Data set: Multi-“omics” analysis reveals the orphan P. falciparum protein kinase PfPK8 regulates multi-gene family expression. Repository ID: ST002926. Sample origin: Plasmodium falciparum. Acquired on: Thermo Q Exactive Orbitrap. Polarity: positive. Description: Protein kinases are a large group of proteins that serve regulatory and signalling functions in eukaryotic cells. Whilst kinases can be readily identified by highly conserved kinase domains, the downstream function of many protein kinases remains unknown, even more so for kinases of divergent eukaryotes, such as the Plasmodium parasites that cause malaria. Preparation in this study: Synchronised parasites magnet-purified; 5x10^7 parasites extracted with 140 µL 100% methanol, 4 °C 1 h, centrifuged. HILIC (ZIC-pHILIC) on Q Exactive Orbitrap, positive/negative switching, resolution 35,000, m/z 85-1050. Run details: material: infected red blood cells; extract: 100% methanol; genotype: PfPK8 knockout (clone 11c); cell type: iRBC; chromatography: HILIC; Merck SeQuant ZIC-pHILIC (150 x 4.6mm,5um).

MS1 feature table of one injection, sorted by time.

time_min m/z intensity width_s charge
26.22 674.838 9.5e5 14 1
26.22 579.865 9.4e5 12 1
26.22 590.856 8.0e5 14 1
26.22 968.777 7.5e5 14 1
26.22 676.811 7.5e5 14 1
26.22 592.830 6.8e5 11 -
26.22 475.874 5.7e5 16 -
26.22 747.830 5.4e5 13 1
26.22 614.810 5.2e5 13 -
26.22 811.803 4.9e5 10 -
26.22 517.865 4.6e5 14 -
26.22 769.812 4.4e5 15 -
26.22 853.794 4.2e5 13 -
26.22 528.854 4.2e5 12 -
26.22 444.874 4.1e5 12 -
26.22 106.971 3.8e5 16 -
26.22 539.847 2.7e5 13 -
26.22 696.816 2.7e5 13 -
26.22 398.886 2.7e5 16 -
26.22 979.768 2.6e5 13 -
26.22 990.758 2.6e5 14 -
26.22 1114.758 2.3e5 12 -
26.22 957.784 2.2e5 13 -
26.22 780.801 2.1e5 14 -
26.22 1074.740 2.0e5 11 -
26.22 298.922 1.9e5 14 -
26.22 1147.728 1.8e5 7 -
26.22 717.330 1.7e5 8 -
26.22 1105.738 1.7e5 16 -
26.22 833.783 1.4e5 12 -
26.22 706.340 1.4e5 10 2
26.22 720.774 1.3e5 13 -
26.22 561.828 1.3e5 14 -
26.22 173.078 1.2e5 44 -
26.22 88.979 1.1e5 10 -
26.24 358.893 1.0e6 14 -
26.24 738.811 9.6e5 13 -
26.24 621.856 9.2e5 13 1
26.24 537.874 7.7e5 13 1
26.24 758.820 7.1e5 14 1
26.24 601.847 7.1e5 11 -
26.24 413.859 6.9e5 12 -
26.24 685.829 6.7e5 12 1
26.24 822.794 6.4e5 13 1
26.24 842.803 6.3e5 14 -
26.24 705.839 6.2e5 13 1
26.24 128.941 5.6e5 11 -
26.24 466.844 5.1e5 9 -
26.24 1030.776 4.3e5 13 -
26.24 371.882 4.1e5 11 -
26.24 234.077 3.7e5 24 -
26.24 698.795 3.6e5 15 -
26.24 393.863 3.5e5 12 -
26.24 831.812 3.5e5 12 -
26.24 873.804 3.3e5 12 1
26.24 360.893 3.1e5 18 -
26.24 760.793 3.1e5 13 -
26.24 581.838 2.8e5 13 -
26.24 435.855 2.8e5 8 -
26.24 885.796 2.3e5 13 -
26.24 499.827 2.0e5 11 -
26.24 329.891 1.7e5 13 -
26.24 391.891 1.7e5 17 -
26.24 128.914 1.5e5 12 -
26.24 591.358 1.5e5 10 2
26.24 541.820 1.5e5 8 -
26.24 664.349 1.5e5 10 2
26.24 832.313 1.3e5 7 -
26.24 748.331 1.2e5 8 -
26.24 854.294 1.2e5 9 -
26.24 969.277 1.1e5 5 2
26.24 1178.728 1.1e5 7 -
26.24 790.323 1.1e5 12 -
26.24 749.800 1.1e5 14 -
26.24 447.348 1.0e5 6 -
26.25 128.964 8.8e5 16 -
26.25 208.938 6.8e5 16 -
26.25 658.774 6.4e5 13 -
26.25 643.838 5.6e5 16 1
26.25 495.883 4.7e5 16 -
26.25 297.922 3.2e5 15 -
26.25 168.961 2.7e5 20 -
26.25 455.865 2.4e5 13 -
26.25 1021.758 2.3e5 15 -
26.25 409.230 2.2e5 21 -
26.25 234.943 2.1e5 13 -
26.25 759.323 2.0e5 6 2
26.25 844.776 1.9e5 7 -
26.25 611.869 1.8e5 13 -
26.25 948.768 1.7e5 7 -
26.25 580.367 1.7e5 8 2
26.25 528.889 1.7e5 15 -
26.25 622.358 1.5e5 15 2
26.25 538.376 1.4e5 9 2
26.25 340.865 1.3e5 13 -
26.25 448.851 1.2e5 9 -
26.25 403.384 1.1e5 9 -
26.25 496.385 1.1e5 9 -
26.25 349.900 1.0e5 12 -
26.27 128.945 6.0e5 6 -
26.27 789.821 4.2e5 13 -
26.27 276.915 1.5e5 15 -
26.27 1158.720 1.4e5 13 -
26.27 927.283 1.2e5 8 -
26.27 507.376 1.1e5 11 -
26.27 476.375 1.0e5 11 -
26.33 234.886 1.1e5 7 -
26.56 292.908 1.2e5 12 1
26.64 250.892 1.5e5 8 -
26.65 144.927 5.7e5 8 -
26.65 184.920 2.0e5 8 -
26.67 266.866 1.5e5 7 -
26.69 200.894 2.0e5 7 -
26.71 160.901 8.0e5 26 -
26.71 282.840 1.8e5 7 -
26.71 162.899 1.2e5 28 -
26.73 216.868 2.6e5 27 -
26.73 260.858 1.2e5 43 -
26.75 298.813 2.4e5 40 -
26.76 360.814 1.2e5 26 -
26.83 221.042 1.7e5 84 -
26.90 838.614 1.6e5 19 -
26.90 94.935 1.2e5 14 -
26.92 514.700 1.4e5 19 1
26.93 414.743 3.0e5 14 -
26.93 738.658 2.7e5 18 -
26.93 372.752 1.5e5 13 -
26.93 416.741 1.3e5 13 -
26.95 338.832 9.2e5 16 1
26.95 96.928 8.4e5 18 -
26.95 638.701 6.7e5 17 1
26.95 438.788 6.3e5 15 1
26.95 476.744 5.4e5 15 1
26.95 538.744 3.8e5 15 -
26.95 576.700 3.1e5 18 1
26.95 238.876 2.2e5 15 -
26.95 740.656 1.9e5 17 -
26.95 540.743 1.7e5 15 -
26.95 876.570 1.4e5 20 1
26.95 642.698 1.1e5 15 -
26.97 138.919 8.0e5 22 -
26.97 676.657 3.6e5 18 -
26.97 370.754 3.3e5 13 -
26.97 452.699 2.5e5 16 -
26.97 678.655 2.1e5 19 1
26.97 776.613 1.9e5 18 -
26.97 180.871 1.9e5 16 -
26.97 454.697 1.3e5 15 -
26.97 840.612 1.2e5 17 -
26.99 140.918 1.3e5 25 -
27.00 250.051 6.8e5 27 -
27.00 578.699 1.7e5 19 1
27.00 425.204 1.2e5 20 -
27.02 176.859 2.4e5 12 -
27.02 778.611 1.7e5 19 -
27.02 94.923 1.2e5 14 -
27.21 622.727 1.2e5 38 -
27.47 233.042 1.4e5 88 -
27.53 144.927 2.5e5 34 -
27.74 123.040 1.4e5 38 -
27.78 128.953 1.1e5 24 -
27.80 166.050 2.3e5 39 1
27.83 223.096 8.3e5 12 1
27.83 256.154 1.3e5 8 -
27.83 209.069 1.2e5 18 -
27.85 239.128 9.8e5 9 1
27.85 183.065 7.6e5 11 1
27.85 221.117 5.4e5 9 1
27.85 179.107 5.2e5 608 -
27.85 333.146 4.3e5 9 1
27.85 203.107 3.6e5 9 1
27.85 244.190 1.7e5 9 -
27.85 123.044 1.5e5 8 -
27.85 238.144 1.4e5 9 -
27.85 172.116 1.3e5 11 -
27.85 307.212 1.3e5 25 -
27.85 137.060 1.1e5 9 -
27.87 161.096 8.0e5 17 1
27.87 165.055 6.6e5 11 1
27.87 294.206 5.5e5 11 1
27.87 312.217 5.1e5 11 1
27.87 277.180 4.7e5 11 1
27.87 251.164 3.6e5 261 -
27.87 340.247 2.8e5 7 1
27.87 295.190 1.6e5 10 1
27.87 415.245 1.6e5 13 1
27.87 317.172 1.2e5 10 1
27.89 104.071 2.6e5 18 1
27.89 334.751 2.5e5 20 1
27.90 171.113 5.1e5 36 -
27.90 243.195 1.9e5 11 -
27.90 183.086 1.3e5 26 -
27.90 503.298 1.1e5 17 1
27.92 459.271 1.3e5 17 1
27.92 217.068 1.2e5 15 -
27.94 212.112 2.7e5 34 1
27.95 205.068 1.7e5 17 -
27.95 224.128 1.5e5 23 -
28.00 196.105 1.4e5 417 -
28.00 212.074 1.2e5 12 -
